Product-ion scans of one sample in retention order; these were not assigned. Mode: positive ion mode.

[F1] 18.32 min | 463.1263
S [>20%]: [389.1563, 407.2535, 417.2625, 420.2400, 427.3111, 431.2940, 445.2573]
M [5-20%]: [196.9561, 309.2470, 347.2518, 381.1957, 393.1487, 419.2529, 425.2312, 435.3313, 444.2834, 446.1667, 454.9597]
W [<5%]: [361.1758, 363.2621, 375.3823, 390.1761]

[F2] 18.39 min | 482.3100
S [>20%]: [339.2655, 341.2549, 464.3060, 465.3588]
M [5-20%]: [340.2814, 341.8973]
W [<5%]: [283.1368, 426.2674]

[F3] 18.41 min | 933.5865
S [>20%]: [339.2556, 454.2480, 480.3003, 673.6420, 799.3764, 915.4808]
M [5-20%]: [313.2821, 436.3184, 665.3752, 800.4219, 892.4571, 898.6367]
W [<5%]: [893.4581, 916.3088]

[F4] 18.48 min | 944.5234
S [>20%]: [549.3868, 684.5806, 703.3295, 793.3050, 833.5565, 926.5408, 927.5825]
M [5-20%]: [335.2729, 341.2917, 419.3181, 439.1977, 475.3818, 529.4374, 547.6113, 558.4470, 570.5029, 577.2592, 639.6232, 671.9662, 723.3724, 737.4800, 759.8325, 776.5077, 803.6567, 808.8644, 810.8810, 832.4963, 842.5144, 843.6138, 859.5493, 884.0697, 884.7023, 885.7407, 900.7192, 908.3824, 909.5911]

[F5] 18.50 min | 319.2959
S [>20%]: [133.0423, 151.0455, 257.2030, 301.2599]
M [5-20%]: [89.0507, 109.0737, 221.1594, 249.1478]
W [<5%]: [95.0754, 123.0790, 263.2027]

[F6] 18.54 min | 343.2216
S [>20%]: [287.2047, 315.2026, 325.1863]
M [5-20%]: [233.0876, 240.2067, 259.2021, 269.1602, 286.2024, 297.2838, 301.2433, 307.2590, 311.3330, 313.0602, 316.2109, 326.3345, 326.9510]
W [<5%]: [243.1413, 273.1607, 283.1364, 299.2088, 308.7335, 324.1548]

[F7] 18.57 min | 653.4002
S [>20%]: [183.9810, 335.1301, 391.1275, 597.3242, 635.3741, 636.3790]
M [5-20%]: [150.9696, 185.0777, 233.1539, 259.1138, 291.1765, 292.2134, 336.2642, 341.2364, 369.2442, 377.2560, 467.4288, 468.3980, 493.3521, 510.3006, 511.3173, 530.4114, 541.2614, 569.2977, 593.2400, 598.3746, 604.4006, 607.3458, 609.3690, 617.4718, 618.3100, 623.2827, 624.0325, 637.1770, 638.9453, 644.3592]

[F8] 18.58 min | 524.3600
S [>20%]: [184.0247, 505.3601, 506.3533]
M [5-20%]: [185.0213, 463.2170, 481.2102, 507.3200]
W [<5%]: [186.0196, 380.1516, 381.1931]

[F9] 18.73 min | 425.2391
S [>20%]: [281.1258, 315.2265, 351.2030]
M [5-20%]: [104.0362, 118.9596, 180.2207, 277.1499, 387.7208]

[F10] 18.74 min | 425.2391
S [>20%]: [351.1641]
M [5-20%]: [355.1243, 379.1745, 407.2667]
W [<5%]: [369.1520]

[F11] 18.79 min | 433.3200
S [>20%]: [333.2372, 433.3251]
M [5-20%]: [263.1597, 363.2477, 403.3148, 415.3148]
W [<5%]: [345.2374]

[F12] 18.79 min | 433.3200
S [>20%]: [333.1992, 363.2181, 415.3037]
M [5-20%]: [345.1942, 403.3050]
W [<5%]: [333.8285]

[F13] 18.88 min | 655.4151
S [>20%]: [599.3110, 637.5454]
M [5-20%]: [184.0374, 259.1361, 298.3592, 579.5874, 581.3376, 625.6991, 638.4892]
W [<5%]: [341.2768, 519.3160]

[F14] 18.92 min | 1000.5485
S [>20%]: [475.2388, 549.2960, 741.3998, 759.3781, 833.4422, 965.2990]
M [5-20%]: [265.1664, 457.2228, 569.3865, 793.4062]
W [<5%]: [327.0559, 760.0113, 982.6070]

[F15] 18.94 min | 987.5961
S [>20%]: [367.2473, 480.2935, 508.3334]
M [5-20%]: [339.3011, 462.2986, 969.4915, 987.6015]
W [<5%]: [507.6990, 727.6481]

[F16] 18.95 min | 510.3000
S [>20%]: [184.0233, 369.2707, 492.3389]
M [5-20%]: [367.2537, 368.2728, 493.3483]
W [<5%]: [185.0199]

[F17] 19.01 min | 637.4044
S [>20%]: [259.1176]
M [5-20%]: [203.0619, 260.1105, 581.3578]

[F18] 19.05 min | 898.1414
S [>20%]: [340.0022]
M [5-20%]: [121.1003, 139.1107]
W [<5%]: [542.1214]

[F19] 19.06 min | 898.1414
S [>20%]: [524.0992]
M [5-20%]: [339.9560, 542.0914, 881.0452]

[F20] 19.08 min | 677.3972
S [>20%]: [617.4282, 660.4628]
M [5-20%]: [659.3057]

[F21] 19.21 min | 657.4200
S [>20%]: [639.1802, 640.2426]
M [5-20%]: [298.3015, 299.2384, 341.2370, 521.2971, 540.4829, 559.1120, 572.1614, 573.2452, 581.4139, 597.3040, 597.9880, 599.2139, 601.2909, 611.4750, 615.2673, 621.4984, 622.4766, 623.4235, 627.4225, 641.4380, 645.5532]
W [<5%]: [580.5304, 612.3709, 637.2953, 647.6630, 648.6508]

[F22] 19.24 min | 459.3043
S [>20%]: [290.1815, 311.1649, 325.1888, 339.1964, 366.2540, 383.2388, 396.2639, 403.2046, 441.2902, 442.3074]
M [5-20%]: [264.1526, 292.2389, 308.2499, 353.2279, 367.2663, 413.3043]
W [<5%]: [336.2118]

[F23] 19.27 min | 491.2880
S [>20%]: [221.1053, 239.1259, 417.2145, 435.2064, 473.2802]
M [5-20%]: [183.0653, 193.1251, 447.2828, 455.2776]

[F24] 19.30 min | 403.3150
S [>20%]: [251.1296, 315.2164, 333.2040]
M [5-20%]: [303.2140, 343.2173, 347.1664, 385.2284]
W [<5%]: [321.1825]

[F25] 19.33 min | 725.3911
S [>20%]: [333.3133, 351.3019, 364.2462, 365.1925, 627.5325, 666.5295, 707.4828, 708.3675]
M [5-20%]: [340.0066, 361.3096, 362.2776, 669.4175, 682.4585, 689.4395, 695.4133]
W [<5%]: [665.5701, 690.4465, 697.4067]

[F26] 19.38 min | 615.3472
S [>20%]: [259.1063, 597.3090, 598.3274]
M [5-20%]: [341.3128, 559.3853, 569.4631, 579.4315, 580.3583, 585.3654, 599.0282, 606.7625]
W [<5%]: [395.2419, 409.2457, 479.2210, 503.2101, 541.3503, 555.3323]

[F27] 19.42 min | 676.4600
S [>20%]: [546.3100, 547.3139, 602.4706, 603.3744, 641.4124, 659.4324]
M [5-20%]: [184.0254, 529.3190, 545.3096, 564.2661, 585.3692, 658.4550]
W [<5%]: [601.4197]

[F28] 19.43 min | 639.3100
S [>20%]: [582.3176, 583.2078]
M [5-20%]: [527.2917, 581.5244]

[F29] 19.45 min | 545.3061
S [>20%]: [489.2281, 527.3174, 528.3681]
M [5-20%]: [323.2148, 433.1497, 471.2459, 485.2899, 517.3102]
W [<5%]: [309.1962]

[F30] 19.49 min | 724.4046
S [>20%]: [361.1826, 364.2036, 706.4423, 707.4359]
M [5-20%]: [583.5162, 626.5377, 637.3628, 668.4639, 681.4988, 694.3135, 724.4010]
W [<5%]: [664.4916, 715.7779]

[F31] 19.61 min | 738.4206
S [>20%]: [378.2827, 597.6016, 637.2680, 703.4648, 720.4606, 721.5110]
M [5-20%]: [184.0569, 263.2915, 361.3365, 482.3051, 553.5528, 595.3934, 640.4910, 665.4487, 679.5943, 682.3228, 692.3833, 694.4796, 695.4864, 702.3974, 722.4920]
W [<5%]: [264.3002, 307.1049, 379.2434, 467.5051, 478.4223, 542.2970, 548.5903, 552.7297, 566.4474, 602.3694, 647.4338, 708.7634, 729.7906]

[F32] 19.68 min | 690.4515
S [>20%]: [561.2413, 617.3093, 673.2614, 681.5501]
M [5-20%]: [183.9847, 505.2642, 543.3397, 569.1943, 599.3585, 655.4011, 672.3007]
W [<5%]: [569.8348]

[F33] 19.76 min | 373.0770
S [>20%]: [327.1750]
M [5-20%]: [303.1667, 317.1828, 355.1995]
W [<5%]: [354.2609]

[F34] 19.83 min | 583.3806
S [>20%]: [219.1245, 527.2170, 566.4074]
M [5-20%]: [523.4046, 526.1877, 565.3546]
W [<5%]: [528.2034]

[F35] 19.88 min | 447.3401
S [>20%]: [347.2271, 359.2360, 429.3114, 430.3150]
M [5-20%]: [348.2208, 360.2234, 391.2076, 401.2308, 411.2993, 417.3175, 431.0956]

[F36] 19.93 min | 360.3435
S [>20%]: [304.2607]
M [5-20%]: [298.2732, 342.2397]

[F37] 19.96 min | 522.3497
S [>20%]: [184.0205, 504.3571]
M [5-20%]: [465.2760, 466.2915, 505.2831]
W [<5%]: [364.3121]

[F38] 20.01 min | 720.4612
S [>20%]: [183.9816, 637.4137, 655.3116, 684.4715, 702.3590, 703.3787]
M [5-20%]: [259.1122, 535.4958, 543.3585, 579.5963, 599.3273, 617.5726, 660.3747, 685.5169]
W [<5%]: [581.3834, 628.7319, 677.5277, 690.3932, 711.4850]

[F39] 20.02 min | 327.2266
S [>20%]: [250.9565, 271.1300, 309.2635]
M [5-20%]: [135.0971, 211.1378, 239.1481, 245.1788, 253.2042, 267.1651, 281.1849, 283.1233, 285.2228, 291.2636, 299.3166, 310.1673]
W [<5%]: [133.1116, 175.0609, 308.3083]

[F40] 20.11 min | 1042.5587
S [>20%]: [493.2519, 777.4044, 857.5239]
M [5-20%]: [289.1102, 573.3047, 909.4823, 927.4573, 1025.5541]

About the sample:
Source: Homo sapiens
Mass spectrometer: LTQ Orbitrap Velos
Preparation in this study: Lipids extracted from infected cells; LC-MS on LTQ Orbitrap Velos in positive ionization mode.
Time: 72 h post-infection
Dose: MOI 5
Method: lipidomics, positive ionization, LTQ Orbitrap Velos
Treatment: mock infection
Material: cells
Strain: 2B4
Project: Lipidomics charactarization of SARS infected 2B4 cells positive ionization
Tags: proteomics
Repository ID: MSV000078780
